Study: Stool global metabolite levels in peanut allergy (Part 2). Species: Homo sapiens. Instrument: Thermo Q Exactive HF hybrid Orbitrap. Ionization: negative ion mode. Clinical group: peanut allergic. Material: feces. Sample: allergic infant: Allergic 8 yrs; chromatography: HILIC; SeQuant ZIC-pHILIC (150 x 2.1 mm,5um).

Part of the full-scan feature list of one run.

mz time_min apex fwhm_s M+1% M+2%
121.029 13.34 1.3e5 32 - -
123.901 13.34 4.9e4 22 - -
95.979 13.36 7.4e4 135 - -
105.935 13.36 4.1e4 28 - -
87.044 13.38 2.1e5 369 - -
111.019 13.38 5.9e4 49 - -
90.027 13.38 5.3e4 35 - -
101.024 13.40 4.7e4 15 - -
203.067 13.42 5.3e4 16 - -
239.013 13.51 1.1e5 15 8 -
245.125 13.51 1.0e5 14 9 9
217.119 13.51 5.6e4 14 11 -
105.935 13.51 4.0e4 15 - -
273.062 13.53 4.2e4 15 15 -
191.019 13.55 5.8e4 13 5 -
92.021 13.55 4.3e4 27 - -
300.073 13.57 1.6e5 13 13 -
121.029 13.57 1.1e5 10 - -
164.071 13.57 5.5e4 43 7 -
102.055 13.57 4.8e4 8 - -
89.008 13.57 4.3e4 22 - -
181.014 13.59 1.0e5 13 - -
87.008 13.59 5.2e4 138 - -
115.076 13.63 1.2e5 76 - -
102.055 13.70 5.8e4 50 - -
225.051 13.75 8.1e4 16 10 -
317.147 13.77 1.4e5 13 10 -
89.038 13.77 4.3e4 21 - -
145.050 13.79 1.6e5 68 - -
131.071 13.83 7.2e4 223 - -
244.166 13.85 7.5e4 22 - -
225.007 13.87 5.2e4 13 - -
89.008 13.87 4.4e4 22 - -
274.093 13.89 8.9e4 12 11 -
175.036 13.89 5.6e4 12 - -
122.024 13.92 5.6e4 8 - -
101.060 13.96 1.8e5 409 - -
89.038 14.00 4.1e4 12 - -
209.045 14.02 8.8e4 16 9 -
115.076 14.05 1.4e5 17 - -
111.019 14.05 5.8e4 16 - -
101.023 14.09 4.6e4 37 - -
117.019 14.09 4.4e4 16 - -
188.939 14.11 1.5e5 82 - -
222.915 14.13 9.5e4 81 - -
228.932 14.13 6.3e4 71 - -
111.019 14.18 5.5e4 20 - -
156.943 14.22 2.2e5 86 - -
146.965 14.22 1.5e5 64 - -
102.055 14.22 4.4e4 36 - -
131.071 14.25 5.8e4 20 - -
89.039 14.25 4.4e4 16 - -
203.103 14.27 8.9e4 13 9 -
90.027 14.31 6.7e4 92 - -
164.071 14.31 4.8e4 25 - -
305.066 14.40 4.0e4 12 - -
155.017 14.44 5.8e4 11 10 -
110.024 14.44 4.0e4 17 - -
122.967 14.47 1.1e5 83 - -
115.076 14.49 1.4e5 84 - -
279.018 14.49 5.1e4 16 - -
168.981 14.49 4.2e4 17 - -
89.038 14.51 4.5e4 8 - -
76.969 14.51 4.3e4 181 - -
162.960 14.53 7.0e4 76 - -
111.019 14.55 4.4e4 6 - -
172.957 14.57 1.5e5 78 - -
101.023 14.64 5.1e4 10 - -
111.019 14.64 4.5e4 9 - -
93.000 14.64 4.2e4 55 - -
122.967 14.66 1.0e5 21 - -
117.018 14.66 4.5e4 26 - -
235.953 14.73 7.4e4 71 - -
246.062 14.73 5.1e4 19 11 -
102.055 14.73 4.0e4 26 - -
98.024 14.73 4.0e4 20 - -
101.023 14.77 4.2e4 17 - -
203.056 14.79 1.1e5 16 8 -
91.039 14.79 6.4e4 137 - -
94.963 14.84 4.0e4 22 - -
89.039 14.88 4.3e4 8 - -
233.066 14.90 6.2e4 10 10 -
214.965 14.92 3.9e4 16 - -
252.051 14.94 6.7e4 14 15 -
232.046 14.94 5.2e4 10 - -
216.909 14.96 2.5e5 12 - -
241.002 14.96 1.1e5 8 - -
152.917 14.96 8.4e4 9 - -
174.937 14.96 7.6e4 8 - -
249.025 14.96 6.6e4 8 - -
260.873 14.96 4.6e4 14 - -
180.942 14.96 4.3e4 17 - -
336.859 14.96 4.2e4 9 - -
168.963 14.99 1.9e5 10 - -
158.934 14.99 1.5e5 19 - -
238.891 14.99 7.0e4 12 - -
192.910 14.99 5.7e4 18 - -
111.019 14.99 5.7e4 25 - -
170.993 14.99 4.3e4 8 - -
96.976 15.01 1.1e5 9 - -
